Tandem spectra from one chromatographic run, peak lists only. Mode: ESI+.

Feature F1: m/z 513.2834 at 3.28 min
m/z (Th)	rel. int.
486.2666	8
472.2876	15
456.2625	10
455.2601	28
427.2637	11
358.2032	10
343.1727	8
342.1711	28
326.1945	7
284.1168	7
283.1147	57
272.1453	17
255.1169	11
246.1018	14
245.0971	100
239.1597	7
239.1215	6
229.1368	22
227.0845	8
217.1152	13
215.1199	22
211.1604	27
211.1240	7
201.1018	6
199.1244	10
197.1078	7
195.0918	6
171.1255	34
155.0554	15
120.0503	17
116.0395	32
112.0801	10
110.0391	7
86.0608	8
72.0428	7
70.0262	28

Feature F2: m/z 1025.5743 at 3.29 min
m/z (Th)	rel. int.
1025.5729	53
830.4467	3
829.4384	12
828.4345	53
827.4339	100
810.4109	3
783.4650	6
782.4659	18
781.4636	36
683.3953	7
682.3939	13
654.3972	4
653.4017	10
585.3237	5
584.3232	18
583.3239	43
555.3299	4
554.3307	4
486.2670	4
472.2852	4
456.2606	4
455.2604	16
440.2445	4
427.2586	4
373.1639	7
356.1407	3
355.1520	4
344.1726	3
343.1737	3
342.1712	11
326.1944	6
245.0986	8
244.1121	5
229.1369	4
199.1241	4
197.1061	3

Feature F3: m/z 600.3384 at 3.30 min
m/z (Th)	rel. int.
600.3381	20
488.2443	3
473.2722	2
469.2400	5
376.2136	3
373.1859	12
372.1827	47
345.1899	3
344.1863	10
273.1194	2
245.1127	6
230.1394	11
230.0957	3
229.1362	80
226.1073	11
225.1046	75
217.1140	9
207.0925	3
198.1104	14
197.1072	100
183.1264	6
169.1093	4
142.0956	3
136.0481	3
121.0543	3
120.0505	32
116.0397	3
100.0424	10
86.0608	2
70.0263	17

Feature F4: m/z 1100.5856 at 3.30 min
m/z (Th)	rel. int.
1100.5854	76
873.4805	4
872.4807	14
871.4761	24
841.4412	4
840.4412	15
839.4419	34
838.4493	34
661.3358	4
610.3421	8
609.3387	23
604.3090	6
597.3141	5
596.3137	25
595.3113	84
594.3238	100
581.3454	5
577.2979	5
507.2566	4
441.2346	4
440.2451	5
399.1953	6
366.2117	15
365.2096	72
360.1824	14
338.2147	8
337.2127	38
263.1234	12
252.1191	5
245.1108	15
235.1280	4
231.0796	8
230.0946	15
217.1146	12
183.1272	5
155.0564	4

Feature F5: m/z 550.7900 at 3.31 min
m/z (Th)	rel. int.
464.2791	4
439.2863	7
399.1965	14
366.2124	8
365.2082	40
360.1829	10
342.1714	5
338.2150	12
337.2130	54
326.1958	13
264.1268	4
263.1236	16
252.1176	16
245.1098	18
240.1533	7
236.1299	4
235.1259	30
232.0814	9
231.0795	100
230.0950	68
229.1369	14
217.1143	20
215.1195	4
213.1025	7
213.0676	17
211.1243	11
197.1075	4
185.0701	5
183.1265	27
155.0554	23
136.0476	34
133.0322	4
120.0504	5
116.0399	5
86.0615	5
70.0265	20

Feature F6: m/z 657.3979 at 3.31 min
m/z (Th)	rel. int.
459.2552	4
362.1877	3
361.1852	25
360.1819	100
298.1986	2
264.1262	8
263.1235	48
229.1366	4
200.1258	2
199.1231	13
197.1073	6
195.0916	5
171.1254	7
169.1090	3
126.0257	3
70.0261	4

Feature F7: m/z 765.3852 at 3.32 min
m/z (Th)	rel. int.
765.3854	50
602.3179	7
490.2329	26
489.2307	73
461.2337	16
406.1903	9
388.1785	5
365.2089	6
360.1829	25
342.1716	9
337.2143	7
327.1954	6
327.1630	8
326.1934	16
326.1600	46
278.1430	19
277.1398	100
263.1215	5
262.1115	6
261.1075	40
245.1116	10
244.1118	54
233.1105	26
229.1367	14
227.0831	7
217.1131	7
211.1239	5
209.0717	10
197.1074	20
181.0772	9
180.0788	43
169.1091	20
147.0500	10
136.0479	14
120.0503	7
70.0261	11

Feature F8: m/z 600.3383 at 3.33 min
m/z (Th)	rel. int.
600.3358	12
488.2432	6
473.2701	2
469.2387	4
376.2145	5
373.1848	10
372.1828	35
344.1854	8
326.1987	3
263.1225	2
245.1111	10
244.1120	4
230.1394	11
230.0954	3
229.1366	83
226.1058	11
225.1048	62
218.1183	2
217.1136	14
215.1189	3
207.0929	3
198.1103	14
197.1073	100
183.1263	6
169.1095	4
147.0493	2
143.0999	3
142.0949	36
136.0487	5
121.0543	3
120.0504	30
116.0399	8
110.0378	3
100.0420	10
86.0606	5
70.0261	20

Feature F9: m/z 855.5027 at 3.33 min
m/z (Th)	rel. int.
855.5010	15
593.3666	3
498.3155	2
497.3112	10
496.3091	34
478.2993	6
468.3134	7
459.2549	5
398.2403	8
397.2370	34
395.2574	4
379.2253	2
369.2419	6
362.1886	3
361.1852	23
360.1820	100
326.1941	3
299.1662	3
298.1634	18
296.1838	7
280.1522	2
264.1260	3
263.1237	17
244.1122	2
229.1371	2
199.0862	4
197.1073	7
169.1095	3

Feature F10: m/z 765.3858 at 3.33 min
m/z (Th)	rel. int.
765.3848	8
657.3289	3
656.3266	11
609.3406	6
577.2957	3
490.2325	5
489.2303	12
413.1971	4
395.1839	3
365.2096	14
360.1824	8
357.2027	4
337.2126	14
326.1947	5
326.1594	7
300.1065	3
277.1404	15
263.1231	7
261.1086	8
252.1183	3
245.1139	17
244.1120	100
235.1265	4
233.1101	5
229.1368	5
227.0842	6
217.1142	7
197.1076	5
183.1257	7
180.0791	7
169.1096	4
155.0556	3
147.0496	18
136.0473	6
130.0216	4
70.0263	6

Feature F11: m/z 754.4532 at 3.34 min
m/z (Th)	rel. int.
754.4515	12
492.3144	5
459.2547	4
396.2611	3
395.2568	12
393.2425	3
367.2607	5
362.1884	3
361.1848	24
360.1821	100
297.1861	6
296.1835	33
264.1263	4
263.1232	23
244.1139	2
229.1354	3
198.1100	2
197.1074	22
195.0918	2
169.1095	9
70.0262	2

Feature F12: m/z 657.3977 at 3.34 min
m/z (Th)	rel. int.
459.2547	4
362.1879	4
361.1848	26
360.1823	100
326.1953	3
296.1837	3
264.1271	9
263.1237	50
244.1123	4
230.0952	2
229.1365	6
215.1172	2
200.1255	2
199.1237	13
197.1066	6
195.0913	4
183.1278	4
171.1248	8
169.1086	4
167.0943	2
126.0258	3
116.0393	2
70.0259	4

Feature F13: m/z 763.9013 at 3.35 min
m/z (Th)	rel. int.
657.3292	5
656.3262	13
610.3436	2
609.3381	5
577.2988	2
489.2296	2
413.1964	3
399.1951	2
395.1854	2
366.2124	3
365.2093	11
360.1816	6
357.2034	4
338.2150	2
337.2127	9
326.1963	4
277.1402	2
263.1236	5
252.1187	2
246.1160	2
245.1143	17
244.1120	100
235.1256	4
230.0950	2
229.1369	3
227.0836	6
217.1137	5
183.1271	3
147.0497	13
136.0478	2
130.0204	3
70.0267	3

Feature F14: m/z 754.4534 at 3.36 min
m/z (Th)	rel. int.
754.4549	15
492.3138	5
459.2547	4
396.2602	3
395.2578	11
393.2410	3
367.2606	5
362.1874	3
361.1854	24
360.1823	100
326.1923	2
297.1869	6
296.1832	34
294.1687	3
264.1265	5
263.1235	27
244.1121	2
229.1366	5
198.1105	3
197.1077	23
195.0908	2
169.1087	10
126.0250	2
70.0263	3

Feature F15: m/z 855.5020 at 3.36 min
m/z (Th)	rel. int.
855.5026	12
593.3670	3
497.3123	8
496.3091	30
478.2988	6
468.3130	7
459.2554	6
398.2408	8
397.2379	30
395.2561	4
379.2244	3
369.2419	5
362.1875	3
361.1847	23
360.1822	100
326.1957	7
299.1656	3
298.1627	14
296.1839	6
280.1513	2
274.0766	3
264.1259	3
263.1233	17
245.1138	2
244.1127	5
229.1366	6
211.1223	3
199.0870	4
197.1073	6
183.1259	2
169.1103	4

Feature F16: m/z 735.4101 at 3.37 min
m/z (Th)	rel. int.
644.0087	9
620.3420	7
524.2575	9
523.2524	27
473.2718	7
408.1856	13
407.1504	8
389.1370	7
388.1816	8
380.1904	7
379.1546	15
376.2161	10
361.1859	20
361.1401	11
360.1819	80
358.2036	8
327.1977	8
326.1960	34
263.1237	33
261.1071	21
246.1148	16
245.1113	100
244.1120	12
233.1110	13
229.1364	26
218.1183	13
217.1144	79
213.1402	30
213.1033	19
211.1244	24
185.1428	21
183.1264	18
136.0473	30
120.0508	12
116.0394	22
70.0262	11

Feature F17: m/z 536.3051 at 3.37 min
m/z (Th)	rel. int.
327.1991	13
326.1958	64
230.1394	13
229.1364	100
195.0919	4
183.1271	2
183.0906	7
167.0932	2
126.0243	4
116.0393	2
70.0264	9

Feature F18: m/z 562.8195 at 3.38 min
m/z (Th)	rel. int.
556.3304	8
555.3285	20
486.2670	17
473.2904	11
472.2878	38
456.2632	23
455.2607	70
454.2233	9
427.2649	26
358.2033	18
345.1745	20
344.1713	100
343.1740	14
342.1708	55
326.1603	19
292.1520	20
289.1407	9
261.1440	14
247.1119	14
245.1108	35
230.0962	30
229.0994	28
228.0872	10
227.0842	82
217.1147	26
209.0723	9
199.1231	30
199.0867	62
195.0914	11
172.1283	10
171.1254	82
120.0505	20
118.0557	16
101.0379	9
72.0425	16
70.0264	25

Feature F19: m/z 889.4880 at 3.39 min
m/z (Th)	rel. int.
889.4866	20
790.4161	3
661.3349	3
629.3563	3
628.3531	13
627.3502	36
530.2950	5
507.2569	3
399.1957	6
385.2282	3
384.2237	21
383.2208	100
365.2085	2
360.1823	8
337.2141	2
286.1621	12
263.1238	9
245.1116	11
235.1261	4
230.1393	4
229.1365	30
217.1142	10
155.0559	4

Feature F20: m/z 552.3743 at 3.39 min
m/z (Th)	rel. int.
552.3728	8
439.2841	4
342.2285	5
325.2199	2
324.2166	11
306.2052	3
230.1393	15
229.1364	100
212.1271	6
211.1242	49
184.1297	5
183.1264	35
126.0251	2
86.0605	5
70.0263	8

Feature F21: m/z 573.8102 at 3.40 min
m/z (Th)	rel. int.
494.2189	3
476.2423	4
475.7423	21
475.2399	67
474.7389	100
461.2702	3
427.2112	5
426.7119	16
426.2109	31
425.7052	5
425.2047	9
376.6741	4
366.1554	3
360.1829	5
344.1716	5
326.1954	3
263.1247	4
261.1438	9
245.1100	6
230.0960	6
229.1370	11
227.0839	5
217.1135	8
215.1191	7
211.1247	3
199.1230	15
199.0870	3
195.0912	7
187.0857	5
172.1283	4
171.1255	41
162.0664	9
126.0254	4
116.0396	7
72.0423	7
70.0259	16

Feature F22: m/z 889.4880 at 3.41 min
m/z (Th)	rel. int.
889.4871	19
790.4169	3
661.3365	3
629.3549	3
628.3527	14
627.3503	35
530.2957	5
507.2579	3
399.1953	6
385.2268	3
384.2237	22
383.2210	100
365.2083	2
360.1827	8
337.2127	3
287.1651	2
286.1625	12
263.1238	9
245.1115	10
235.1273	4
230.1398	3
229.1366	30
217.1143	10
155.0559	4

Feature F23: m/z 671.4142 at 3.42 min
m/z (Th)	rel. int.
475.2776	5
474.2748	32
473.2715	100
377.2172	6
376.2151	22
361.1857	3
360.1827	14
342.1711	5
279.1560	9
263.1240	6
245.1109	13
217.1146	10
199.1230	4
195.0909	4
171.1248	3
126.0253	4
120.0504	6
70.0265	3

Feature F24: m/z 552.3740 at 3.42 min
m/z (Th)	rel. int.
552.3713	7
342.2266	4
337.2116	2
326.1960	5
324.2172	8
306.2057	4
245.0984	3
244.1107	3
230.1390	12
230.0961	2
229.1361	100
217.1146	2
213.1396	2
212.1275	7
211.1245	48
197.1066	3
184.1293	2
183.1264	39
169.1093	3
136.0477	3
126.0267	3
120.0490	2
116.0399	7
110.0392	3
98.0271	3
86.0603	6
70.0269	13

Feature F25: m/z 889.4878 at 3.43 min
m/z (Th)	rel. int.
889.4868	16
790.4185	2
661.3339	2
629.3530	2
628.3526	12
627.3494	30
530.2939	5
507.2553	3
399.1949	6
385.2275	3
384.2239	20
383.2208	100
365.2104	3
361.1853	2
360.1823	9
337.2128	3
326.1971	2
287.1659	2
286.1627	15
270.1289	2
263.1240	11
252.1190	2
245.1116	12
235.1264	5
230.1401	5
229.1366	36
217.1140	11
155.0557	4
136.0478	3
70.0264	2

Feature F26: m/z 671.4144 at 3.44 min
m/z (Th)	rel. int.
475.2755	5
474.2743	35
473.2712	100
377.2174	6
376.2145	21
361.1859	4
360.1830	20
342.1710	5
280.1596	2
279.1559	10
263.1231	8
245.1110	10
244.1139	2
229.1363	3
217.1139	11
213.1401	2
199.1238	4
197.1068	3
195.0910	5
183.1247	2
171.1252	3
167.0936	2
126.0249	4
120.0504	6
70.0260	4

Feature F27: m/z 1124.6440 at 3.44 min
m/z (Th)	rel. int.
1124.6426	42
928.5001	17
927.5029	50
926.5060	84
898.4950	6
897.4949	11
839.4521	9
838.4493	17
782.4630	18
781.4620	41
682.3907	6
653.4054	8
609.3380	13
596.3264	8
595.3257	32
594.3240	100
585.3239	6
584.3228	12
583.3235	32
533.2727	12
472.2339	8
455.2589	14
440.2470	6
399.1970	6
386.1997	8
366.2110	6
365.2086	31
344.1715	11
342.1726	12
337.2131	16
289.1404	18
282.1682	6
245.1094	7
244.1129	7
230.0952	10
185.1428	11

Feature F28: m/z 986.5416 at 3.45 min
m/z (Th)	rel. int.
986.5428	47
872.4757	5
871.4745	9
726.4117	3
725.4039	13
724.4039	33
661.3331	3
627.3484	8
610.3407	4
609.3405	14
604.3016	3
507.2580	3
482.2820	6
481.2809	32
480.2770	100
440.2447	3
399.1947	7
383.2208	11
366.2141	11
365.2094	57
361.1857	3
360.1829	11
338.2180	5
337.2129	32
326.1969	8
263.1221	9
252.1178	5
245.1108	11
244.1115	5
230.0967	3
229.1365	8
217.1126	9
211.1244	9
183.1273	5
155.0576	3
116.0397	3

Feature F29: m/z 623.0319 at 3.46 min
m/z (Th)	rel. int.
623.0316	94
558.0156	34
541.0062	11
540.0038	100
478.9852	4
477.9847	37
475.9893	23
457.9791	6
455.9828	19
415.9665	14
413.9705	15
395.9600	4
393.9623	24
373.9569	4
353.9460	4
351.9487	8
333.9393	4
331.9425	11
329.9463	5
309.1324	7
291.9258	4
290.9130	5
289.9295	8
287.9331	4
281.1353	6
230.1400	5
229.1364	35
212.0828	10
70.0263	4

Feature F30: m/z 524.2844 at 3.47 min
m/z (Th)	rel. int.
524.2803	10
412.1964	11
411.1955	41
396.2235	15
395.2214	52
349.2136	8
311.1460	21
310.1425	100
294.1079	6
283.1493	19
282.1455	74
267.1200	6
266.1135	31
250.1387	8
229.1378	16
227.1353	6
226.1256	18
225.1197	56
216.1214	8
215.1196	75
197.0508	11
183.1244	6
182.0740	5
181.0746	43
170.0540	7
169.1076	7
169.0517	55
156.0444	6
155.0345	27
153.0753	6
136.0483	4
130.0362	25
125.0773	4
120.0503	6
116.0390	7
70.0260	13

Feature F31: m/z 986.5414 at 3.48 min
m/z (Th)	rel. int.
986.5391	45
984.5234	5
983.5198	9
872.4830	6
871.4767	8
726.4218	17
725.4046	15
724.4028	27
661.3325	7
627.3536	5
609.3421	15
608.2629	5
482.2914	33
481.2801	29
480.2773	100
399.1918	6
383.2219	7
366.2135	16
365.2098	56
361.1888	7
360.1837	18
338.2178	7
337.2129	34
326.1959	12
263.1256	8
245.1115	14
244.1124	16
230.1385	6
230.0960	10
229.1370	25
217.1135	12
213.1023	5
212.0857	5
211.1235	10
183.1252	9
116.0406	6

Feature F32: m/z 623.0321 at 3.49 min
m/z (Th)	rel. int.
623.0320	82
558.0156	32
541.0070	9
540.0037	100
478.9803	3
477.9850	38
475.9897	25
457.9781	6
455.9823	20
415.9654	15
413.9695	15
395.9594	6
393.9626	25
391.9667	4
373.9557	5
353.9453	4
352.9350	3
351.9503	10
349.9531	4
333.9383	5
331.9421	12
329.9450	3
311.9351	4
291.9249	5
290.9142	5
289.9296	8
287.9314	5
269.9220	4
229.1359	11
125.9619	5

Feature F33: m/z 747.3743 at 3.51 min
m/z (Th)	rel. int.
632.3077	3
630.3625	3
604.3120	4
489.2650	2
470.2425	5
469.2396	12
441.2448	3
420.2166	6
392.2206	4
377.1815	6
376.1779	26
373.1847	2
372.1819	8
360.1830	3
346.2029	3
344.1868	3
326.1960	6
279.1210	11
263.1227	2
262.1109	8
261.1075	48
244.1127	2
234.1142	15
233.1104	100
231.0945	3
229.1367	5
211.1242	9
183.1262	6
136.0475	4
116.0394	9
86.0608	8
70.0261	10

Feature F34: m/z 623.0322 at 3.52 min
m/z (Th)	rel. int.
623.0317	93
558.0146	33
541.0078	9
540.0041	100
478.9820	4
477.9845	36
476.2512	9
475.9891	21
475.2490	38
457.9787	5
455.9828	20
415.9660	12
413.9695	13
395.9595	4
393.9634	20
382.1648	5
378.1903	7
353.9458	4
351.9510	8
333.9384	4
331.9437	12
291.9254	5
290.9131	4
289.9300	6
229.1362	6

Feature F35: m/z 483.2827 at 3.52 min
m/z (Th)	rel. int.
471.3667	20
470.3657	51
426.3369	10
400.2890	8
399.2908	25
382.2766	14
381.2777	45
364.2521	7
355.2600	18
298.2429	6
297.2517	7
263.1219	7
257.2245	12
256.2219	58
255.1543	11
254.2419	8
253.1407	10
247.0905	7
237.1054	7
235.1276	9
229.1357	13
216.0804	6
215.1176	6
211.1255	12
204.0775	14
187.0496	17
183.1267	13
170.0217	13
137.0507	9
136.0471	100
124.0096	6
120.0500	12
116.0390	15
86.0604	11
72.0428	8
70.0260	18

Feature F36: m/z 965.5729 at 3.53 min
m/z (Th)	rel. int.
965.5713	100
963.5046	3
962.5145	3
792.3970	4
740.4031	2
607.3412	3
549.2686	3
548.2722	6
508.2733	7
480.2834	3
473.2372	3
463.3227	2
459.2539	3
440.2389	3
427.2493	2
410.2029	3
409.1989	5
383.2171	4
361.1831	9
360.1827	50
344.1765	3
341.1727	3
326.1951	7
326.1607	3
264.1255	2
263.1225	6
245.1128	8
244.1122	7
230.0965	3
229.1360	9
227.0837	5
217.1144	3
215.1198	2
211.1238	5
183.1251	4
116.0396	2

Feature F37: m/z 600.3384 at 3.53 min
m/z (Th)	rel. int.
584.3232	3
583.3238	9
555.3257	3
459.2566	3
455.2607	8
427.2656	4
380.1501	3
362.1872	3
361.1853	26
360.1821	100
344.1708	9
343.1771	3
342.1713	11
283.0944	8
269.1709	4
264.1268	15
263.1234	77
255.0967	7
245.1107	5
241.1729	4
241.1367	6
229.1363	3
229.0998	4
227.0860	8
217.1134	5
199.0866	9
197.1058	4
195.0914	7
183.1262	3
169.1101	3
167.0935	4
142.0953	13
126.0252	5
120.0508	5
72.0420	3
70.0260	10

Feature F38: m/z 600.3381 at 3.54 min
m/z (Th)	rel. int.
584.3252	4
583.3221	9
472.2881	4
455.2596	8
427.2635	5
380.1522	3
361.1848	25
360.1821	100
344.1700	10
342.1712	13
283.0934	10
275.0990	4
269.1706	4
264.1267	17
263.1233	100
255.0974	9
247.1035	8
245.1095	6
241.1733	4
241.1366	5
229.1352	5
229.0989	6
227.0847	11
217.1159	5
199.0872	11
197.1068	5
195.0920	8
183.1264	6
169.1094	4
167.0937	4
142.0950	15
126.0253	7
120.0501	10
116.0401	4
86.0605	3
70.0259	13

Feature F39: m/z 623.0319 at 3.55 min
m/z (Th)	rel. int.
623.0311	98
558.0147	30
541.0063	9
540.0037	100
477.9844	34
476.2503	7
475.9903	20
475.2493	31
457.9786	7
455.9819	20
415.9654	13
413.9720	13
393.9622	21
382.1656	4
353.9466	4
351.9507	9
331.9416	10
289.9300	7
287.9336	4
275.0977	6
183.1270	4

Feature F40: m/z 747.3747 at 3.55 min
m/z (Th)	rel. int.
745.4227	9
630.3653	8
469.2444	10
437.1968	21
421.2242	8
420.2160	25
409.2054	12
392.2225	18
376.1790	27
372.1813	12
360.1807	19
338.1241	17
326.1947	19
279.1302	18
263.1223	16
262.1100	9
261.1084	41
252.1181	8
245.1103	13
244.1125	19
234.1152	13
233.1109	100
230.1368	8
230.0945	12
229.1361	73
217.1136	11
215.1191	19
213.1031	9
211.1239	24
197.1062	11
183.1270	33
169.1091	24
136.0484	8
116.0401	16
86.0607	12
70.0263	24

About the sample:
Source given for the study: Skin microbe isolates
Mass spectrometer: impact HD
Study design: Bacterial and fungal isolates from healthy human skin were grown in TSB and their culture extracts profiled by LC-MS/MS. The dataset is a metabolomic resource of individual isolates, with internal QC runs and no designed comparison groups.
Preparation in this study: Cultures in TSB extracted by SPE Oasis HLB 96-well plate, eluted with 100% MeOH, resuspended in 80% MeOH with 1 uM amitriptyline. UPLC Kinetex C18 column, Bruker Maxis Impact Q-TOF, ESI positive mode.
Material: culture extract of skin isolate
Setting: human skin isolate
Medium: TSB
Extract: SPE HLB, 100% MeOH elution
Title: Human Skin Microbiome Isolates
Accession: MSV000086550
